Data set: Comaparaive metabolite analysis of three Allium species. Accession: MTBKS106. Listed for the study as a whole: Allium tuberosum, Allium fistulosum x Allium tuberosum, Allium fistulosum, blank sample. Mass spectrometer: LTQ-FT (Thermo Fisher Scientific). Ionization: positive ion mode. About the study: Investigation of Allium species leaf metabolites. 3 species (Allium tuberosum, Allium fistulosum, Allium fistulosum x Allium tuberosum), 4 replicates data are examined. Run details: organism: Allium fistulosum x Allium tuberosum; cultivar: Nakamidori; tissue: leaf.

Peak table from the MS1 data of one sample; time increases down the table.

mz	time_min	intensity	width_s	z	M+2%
810.382	42.25	4.1e4	165	-	-
142.098	42.25	1.9e4	64	-	-
757.111	42.25	1.5e4	21	-	-
236.184	42.28	8.0e4	27	-	-
224.012	42.28	5.4e4	18	-	-
541.281	42.28	2.8e4	13	-	-
378.028	42.28	2.6e4	26	-	-
409.031	42.28	2.5e4	13	-	-
818.414	42.28	2.4e4	21	-	-
1102.670	42.28	1.4e4	13	-	-
425.267	42.28	1.3e4	24	-	-
264.090	42.31	2.6e4	39	-	-
280.248	42.31	1.8e4	58	-	-
463.120	42.31	1.8e4	41	-	-
464.131	42.34	7.7e4	70	-	-
376.032	42.34	3.6e4	38	-	-
538.149	42.34	3.6e4	87	-	-
599.400	42.34	2.8e4	16	-	-
481.157	42.40	1.6e4	27	-	-
358.368	42.43	3.2e4	9	-	-
1141.659	42.46	1.4e4	22	-	-
558.921	42.49	1.8e4	25	-	-
215.848	42.49	1.5e4	24	-	-
540.613	42.52	1.0e5	515	-	-
1124.648	42.52	1.7e4	13	-	-
1408.458	42.55	2.6e4	41	-	-
740.508	42.55	1.3e4	61	-	-
249.206	42.59	3.2e4	31	-	-
359.754	42.59	1.9e4	9	-	-
1120.731	42.59	1.6e4	24	-	-
315.094	42.62	1.1e5	11	-	-
254.175	42.62	2.4e4	10	-	-
540.940	42.65	2.7e4	38	-	-
805.544	42.65	2.5e4	72	-	-
721.417	42.65	2.2e4	13	-	-
558.586	42.65	2.0e4	19	-	-
610.275	42.67	6.2e4	46	-	-
541.282	42.67	4.1e4	37	-	-
810.884	42.67	3.3e4	50	-	-
213.149	42.67	2.5e4	7	-	-
371.101	42.67	1.6e4	13	-	-
297.137	42.67	1.5e4	26	-	-
1056.344	42.70	4.6e4	109	2	-
236.186	42.70	1.5e4	16	-	-
464.131	42.73	8.4e4	30	1	-
512.273	42.73	2.8e4	91	-	-
419.442	42.73	1.4e4	15	-	-
811.385	42.73	1.3e4	11	-	-
224.012	42.76	3.4e4	23	-	-
780.556	42.79	2.1e4	28	-	-
376.031	42.81	3.5e4	11	-	-
658.409	42.84	3.0e4	9	-	-
253.086	42.84	1.9e4	22	-	-
611.160	42.84	1.4e4	17	-	-
610.296	42.86	3.9e4	22	-	-
1056.093	42.86	2.6e4	19	-	-
1056.562	42.86	1.5e4	16	-	-
391.109	42.89	7.0e4	107	-	-
962.047	42.89	2.4e4	27	-	-
758.544	42.89	1.4e4	10	-	-
740.524	42.91	9.0e4	308	-	-
810.372	42.91	2.7e4	8	-	-
758.553	42.91	2.0e4	55	-	-
599.411	42.93	6.0e4	17	-	-
213.149	42.93	1.9e4	10	-	-
1495.682	42.93	1.7e4	17	-	-
320.335	42.93	1.5e4	79	-	-
376.032	42.96	4.6e4	17	-	-
378.028	42.96	3.2e4	19	-	-
391.285	42.96	1.7e4	10	-	-
731.544	42.98	1.7e4	22	-	-
811.372	42.98	1.3e4	14	-	-
398.364	43.00	5.2e4	10	-	-
279.305	43.00	4.0e4	24	-	-
249.206	43.00	3.2e4	10	-	-
463.123	43.00	3.1e4	22	-	-
1408.124	43.00	2.3e4	72	-	-
392.109	43.00	1.6e4	52	-	-
781.560	43.00	1.5e4	8	-	-
609.240	43.03	1.9e4	61	-	-
224.012	43.05	3.6e4	40	-	-
280.249	43.05	2.1e4	113	-	-
804.541	43.08	3.8e4	70	-	-
345.282	43.08	1.8e4	97	-	-
391.109	43.10	6.3e4	6	-	-
540.605	43.10	3.6e4	54	-	-
730.540	43.10	2.8e4	91	-	-
537.142	43.10	2.4e4	37	-	-
1057.347	43.10	2.3e4	41	-	-
236.181	43.10	1.5e4	65	-	-
482.155	43.10	1.3e4	27	-	-
1038.630	43.12	1.5e4	43	-	-
812.422	43.15	2.4e4	122	-	-
1147.071	43.15	2.0e4	8	-	-
538.156	43.15	1.5e4	42	-	-
628.185	43.15	1.3e4	36	-	-
279.305	43.21	4.4e4	13	-	-
1118.691	43.21	1.7e4	36	-	-
810.383	43.24	3.3e4	46	1	-
675.192	43.24	3.0e4	62	-	-
619.437	43.24	2.7e4	16	-	-
1241.626	43.24	1.7e4	52	-	-
741.196	43.24	1.4e4	50	-	-
469.354	43.27	7.1e4	109	-	-
519.140	43.27	3.9e4	125	-	-
376.031	43.27	3.5e4	25	-	-
1241.585	43.30	3.0e4	25	-	-
648.734	43.30	1.7e4	33	-	-
1038.661	43.33	6.7e4	49	1	23
279.305	43.33	4.7e4	14	-	-
309.998	43.33	3.3e4	66	-	-
810.884	43.33	2.5e4	13	-	-
818.917	43.33	1.8e4	69	-	-
611.159	43.33	1.8e4	23	-	-
1229.551	43.36	1.0e5	95	-	-
1056.594	43.36	5.9e4	101	-	-
958.868	43.36	2.0e4	18	2	-
792.537	43.36	1.4e4	33	-	-
1242.631	43.36	1.3e4	59	-	-
1243.502	43.42	3.2e4	29	-	-
866.987	43.42	3.1e4	34	-	-
266.233	43.42	2.3e4	39	-	-
1102.669	43.42	1.6e4	50	-	-
1138.679	43.45	3.7e4	38	-	-
648.232	43.45	2.8e4	16	-	-
554.167	43.45	1.8e4	16	-	-
464.131	43.48	9.6e4	43	-	-
810.437	43.48	3.9e4	38	-	-
1136.970	43.48	2.2e4	48	3	-
311.995	43.48	1.8e4	25	-	-
611.277	43.48	1.4e4	32	-	-
1241.494	43.51	8.4e4	48	1	-
867.238	43.51	3.5e4	13	-	-
621.282	43.53	1.0e5	48	-	-
279.305	43.53	4.0e4	20	-	-
1137.379	43.53	2.0e4	16	-	-
1138.050	43.53	1.9e4	18	-	-
621.230	43.53	1.7e4	48	-	-
1137.009	43.56	8.7e4	55	3	-
391.109	43.56	7.6e4	29	-	-
541.283	43.56	4.1e4	132	-	-
280.264	43.56	1.9e4	16	-	-
1243.594	43.56	1.6e4	27	-	-
316.093	43.56	1.5e4	7	-	-
551.426	43.56	1.5e4	36	-	-
623.279	43.59	8.3e4	63	1	-
1137.971	43.59	3.4e4	27	-	-
343.267	43.59	1.7e4	39	-	-
1134.749	43.59	1.5e4	16	-	-
1138.345	43.62	7.8e4	38	-	-
1137.638	43.62	3.8e4	27	-	-
758.555	43.62	2.3e4	60	-	-
791.532	43.62	2.2e4	81	-	-
1229.505	43.62	1.8e4	84	1	-
777.234	43.62	1.4e4	23	-	-
1409.118	43.62	1.3e4	20	-	-
548.336	43.65	3.5e4	7	-	-
470.358	43.65	2.7e4	46	-	-
779.544	43.65	2.6e4	72	-	-
465.135	43.65	1.3e4	39	-	-
757.560	43.68	2.3e4	67	-	-
1138.304	43.68	1.9e4	16	-	-
740.510	43.68	1.6e4	65	-	-
540.948	43.71	9.3e4	529	-	-
714.509	43.71	5.8e4	169	-	-
867.490	43.71	1.4e4	11	-	-
1230.554	43.74	7.9e4	90	1	-
315.093	43.74	4.4e4	14	-	-
378.029	43.74	3.8e4	48	-	-
673.325	43.74	2.5e4	7	-	-
866.737	43.74	2.3e4	44	-	-
142.098	43.74	1.5e4	20	-	-
380.026	43.74	1.4e4	13	-	-
623.268	43.77	1.7e4	24	-	-
609.313	43.77	1.4e4	18	-	-
465.128	43.86	7.6e4	117	-	-
279.305	43.86	4.4e4	42	-	-
378.029	43.86	3.8e4	10	-	-
537.142	43.86	2.5e4	44	-	-
444.162	43.86	1.8e4	12	-	-
813.467	43.86	1.7e4	7	-	-
1118.691	43.86	1.6e4	28	-	-
866.486	43.86	1.4e4	14	-	-
1242.588	43.89	1.6e4	19	-	-
469.347	43.89	1.3e4	15	-	-
382.030	43.92	3.1e4	223	-	-
811.374	43.92	1.3e4	30	-	-
371.102	43.98	1.7e4	70	-	-
1133.709	43.98	1.3e4	34	-	-
464.142	43.98	1.3e4	15	-	-
465.128	44.01	8.5e4	42	-	-
391.109	44.01	7.9e4	55	-	-
376.033	44.01	7.2e4	27	-	-
480.158	44.01	5.7e4	223	-	-
315.094	44.01	4.5e4	41	-	-
741.528	44.01	4.3e4	214	-	-
599.412	44.01	2.0e4	10	-	-
812.423	44.01	1.9e4	14	-	-
681.589	44.01	1.9e4	8	-	-
537.158	44.03	1.5e4	71	-	-
389.117	44.06	4.3e4	20	-	-
537.142	44.08	2.7e4	14	-	-
391.264	44.08	1.6e4	9	-	-
463.137	44.11	3.2e4	162	-	-
804.542	44.11	2.0e4	36	-	-
717.231	44.11	1.6e4	32	-	-
810.955	44.11	1.5e4	60	-	-
810.383	44.13	3.1e4	9	-	-
142.098	44.13	1.5e4	19	-	-
756.556	44.16	4.5e4	103	-	-
308.001	44.16	4.0e4	62	-	-
465.130	44.18	7.3e4	9	-	-
470.358	44.18	1.9e4	115	-	-
437.374	44.21	2.8e4	11	-	-
783.544	44.26	1.8e4	20	-	-
539.621	44.26	1.6e4	8	-	-
810.878	44.29	2.7e4	40	-	-
622.287	44.29	1.5e4	15	-	-
321.335	44.29	1.5e4	27	-	-
715.512	44.32	2.7e4	139	-	-
485.266	44.34	5.2e4	61	-	-
297.137	44.34	1.8e4	50	-	-
380.027	44.34	1.4e4	11	-	-
380.025	44.34	1.4e4	29	-	-
464.131	44.37	1.0e5	23	-	-
236.184	44.37	9.6e4	5	-	-
610.275	44.37	6.3e4	292	-	-
668.178	44.37	1.5e4	18	-	-
142.098	44.37	1.5e4	23	-	-
762.495	44.37	1.4e4	30	-	-
540.605	44.40	2.5e4	89	-	-
779.569	44.42	2.3e4	81	-	-
308.001	44.45	3.6e4	59	-	-
537.142	44.45	3.0e4	44	-	-
371.102	44.45	1.9e4	27	-	-
812.421	44.48	1.9e4	33	-	-
1132.706	44.48	1.5e4	60	-	-
464.120	44.48	1.4e4	18	-	-
810.383	44.51	3.5e4	18	2	-
601.427	44.51	1.9e4	13	-	-
609.313	44.53	1.7e4	33	-	-
1120.736	44.53	1.5e4	26	-	-
591.490	44.56	3.2e4	42	1	-
937.590	44.56	1.6e4	32	-	-
463.137	44.59	3.3e4	10	-	-
609.240	44.59	2.1e4	10	-	-
810.842	44.59	1.5e4	45	-	-
942.628	44.59	1.4e4	20	-	-
481.158	44.62	1.7e4	25	-	-
785.595	44.62	1.3e4	21	-	-
593.507	44.64	2.2e4	76	-	-
791.533	44.64	1.6e4	15	-	-
378.029	44.67	3.7e4	45	-	-
810.375	44.67	2.4e4	7	1	-
753.570	44.67	2.4e4	21	1	-
716.525	44.67	2.3e4	43	-	-
592.493	44.67	1.8e4	16	-	-
465.128	44.70	7.3e4	17	-	-
463.126	44.70	4.7e4	23	-	-
389.117	44.70	4.2e4	10	-	-
477.280	44.70	4.1e4	17	-	-
934.641	44.70	2.4e4	57	-	-
705.423	44.70	2.4e4	20	-	-
758.544	44.70	1.8e4	73	-	-
753.525	44.70	1.6e4	16	-	-
391.111	44.73	7.3e4	7	-	-
521.137	44.73	1.5e4	7	-	-
519.132	44.73	1.3e4	8	-	-
311.995	44.75	1.5e4	25	-	-
730.541	44.75	1.4e4	16	-	-
718.468	44.78	3.9e4	12	-	-
676.421	44.78	2.9e4	10	-	-
810.384	44.78	2.9e4	18	-	-
1140.622	44.78	1.4e4	98	-	-
389.117	44.86	4.3e4	8	-	-
811.405	44.86	4.1e4	26	-	-
660.425	44.86	3.5e4	12	-	-
941.624	44.86	2.3e4	66	-	-
591.509	44.89	2.5e4	49	-	-
607.266	44.89	2.0e4	13	-	-
634.410	44.92	4.6e4	12	-	-
942.568	44.92	2.1e4	61	2	-
780.557	44.92	2.0e4	15	-	-
932.611	44.92	2.0e4	42	-	-
780.569	44.92	1.6e4	13	-	-
537.142	44.95	3.0e4	11	-	-
1268.724	44.95	2.5e4	56	-	-
484.768	44.95	1.9e4	15	-	-
280.249	44.95	1.7e4	54	-	-
915.632	44.95	1.6e4	36	-	-
810.372	44.97	3.1e4	18	-	-
876.052	44.97	1.7e4	25	2	-
753.538	45.00	4.3e4	84	1	-
1123.646	45.00	2.9e4	111	-	-
617.516	45.00	2.3e4	60	-	-
1139.619	45.00	2.2e4	73	-	-
537.159	45.00	1.8e4	16	-	-
933.638	45.03	6.4e4	72	-	-
818.416	45.03	2.6e4	20	-	-
320.332	45.03	2.6e4	16	-	-
812.424	45.03	1.8e4	29	-	-
686.189	45.03	1.6e4	29	-	-
1102.670	45.03	1.3e4	93	-	-
509.289	45.06	1.5e4	21	-	-
465.121	45.06	1.3e4	15	-	-
477.782	45.08	1.8e4	29	-	-
932.660	45.08	1.4e4	29	-	-
753.571	45.11	2.2e4	10	-	-
728.525	45.11	1.9e4	74	-	-
1268.223	45.14	2.5e4	76	-	-
481.158	45.14	2.1e4	24	-	-
541.274	45.14	1.3e4	33	-	-
389.117	45.16	4.8e4	10	-	-
632.527	45.16	1.8e4	56	-	-
485.266	45.19	5.3e4	28	2	-
917.615	45.22	3.5e4	81	-	-
610.296	45.22	3.3e4	36	-	-
916.589	45.24	1.6e4	88	-	-
784.548	45.24	1.4e4	26	-	-
391.109	45.27	8.8e4	41	1	-
477.280	45.27	4.1e4	43	-	-
591.490	45.30	4.7e4	54	1	-
1124.649	45.30	2.2e4	108	1	-
915.567	45.30	1.7e4	34	-	-
520.139	45.30	1.7e4	28	-	-
628.185	45.30	1.5e4	62	-	-
480.151	45.30	1.5e4	29	-	-
783.546	45.32	4.5e4	11	-	-
463.138	45.32	3.2e4	13	-	-
376.048	45.32	1.5e4	16	-	-
915.586	45.35	2.7e4	38	-	-
810.373	45.35	2.3e4	32	-	-
297.137	45.35	1.6e4	26	-	-
915.633	45.35	1.4e4	23	1	-
762.494	45.38	1.9e4	15	-	-
777.236	45.38	1.6e4	43	-	-
601.416	45.41	2.7e4	10	1	-
599.411	45.41	1.8e4	22	-	-
592.493	45.41	1.8e4	12	-	-
628.212	45.41	1.5e4	18	-	-
376.032	45.43	7.2e4	10	-	-
583.416	45.43	6.7e4	12	1	-
618.431	45.43	4.6e4	10	-	-
953.561	45.43	3.0e4	40	-	-
469.355	45.49	4.6e4	7	-	-
519.132	45.49	1.7e4	79	-	-
739.514	45.49	1.7e4	47	-	-
591.519	45.49	1.6e4	18	-	-
583.407	45.49	1.5e4	10	-	-
236.184	45.52	1.0e5	74	-	-
811.383	45.52	1.4e4	40	-	-
249.206	45.55	3.0e4	57	-	-
954.063	45.55	2.3e4	35	1	-
379.040	45.57	1.1e5	10	-	-
391.105	45.57	1.6e4	87	-	-
818.918	45.60	1.7e4	12	-	-
1280.221	45.63	2.4e4	39	-	-
609.313	45.63	1.7e4	68	-	-
954.564	45.66	2.5e4	25	-	-
776.512	45.66	2.4e4	10	-	-
945.575	45.66	2.2e4	24	2	-
742.198	45.66	1.6e4	15	-	-
960.581	45.69	2.5e4	57	-	-
777.529	45.69	1.6e4	17	-	-
538.142	45.69	1.6e4	24	-	-
643.213	45.69	1.5e4	22	-	-
378.029	45.72	4.7e4	53	-	-
1279.720	45.72	4.2e4	96	-	-
464.125	45.72	2.1e4	29	-	-
309.998	45.74	4.3e4	53	-	-
853.146	45.74	3.0e4	54	-	-
496.259	45.77	5.9e4	64	2	-
463.139	45.77	3.4e4	8	-	-
325.322	45.77	2.2e4	12	-	-
954.647	45.77	1.8e4	29	1	-
555.184	45.77	1.6e4	121	-	-
1123.721	45.77	1.3e4	13	-	-
966.558	45.80	2.7e4	29	-	-
554.169	45.80	2.3e4	93	-	-
447.252	45.80	2.0e4	18	-	-
488.766	45.80	1.4e4	12	-	-
391.110	45.83	8.6e4	70	-	-
938.623	45.83	3.5e4	57	-	-
852.812	45.83	2.2e4	34	1	-
965.032	45.83	1.4e4	20	-	-
940.605	45.86	3.5e4	76	-	-
954.595	45.86	3.2e4	94	-	-
777.238	45.86	2.2e4	8	-	-
843.460	45.86	1.9e4	60	-	-
611.280	45.86	1.7e4	15	-	-
964.556	45.88	8.6e4	67	-	-
1119.736	45.88	7.9e4	86	-	-
1133.752	45.88	7.2e4	92	-	-
628.184	45.88	1.7e4	34	-	-
378.040	45.91	5.6e4	8	-	-
388.394	45.91	4.4e4	7	-	-
308.001	45.94	5.5e4	199	-	-
776.514	45.94	3.0e4	8	-	-
975.552	45.94	2.0e4	60	-	-
955.598	45.94	1.9e4	39	-	-
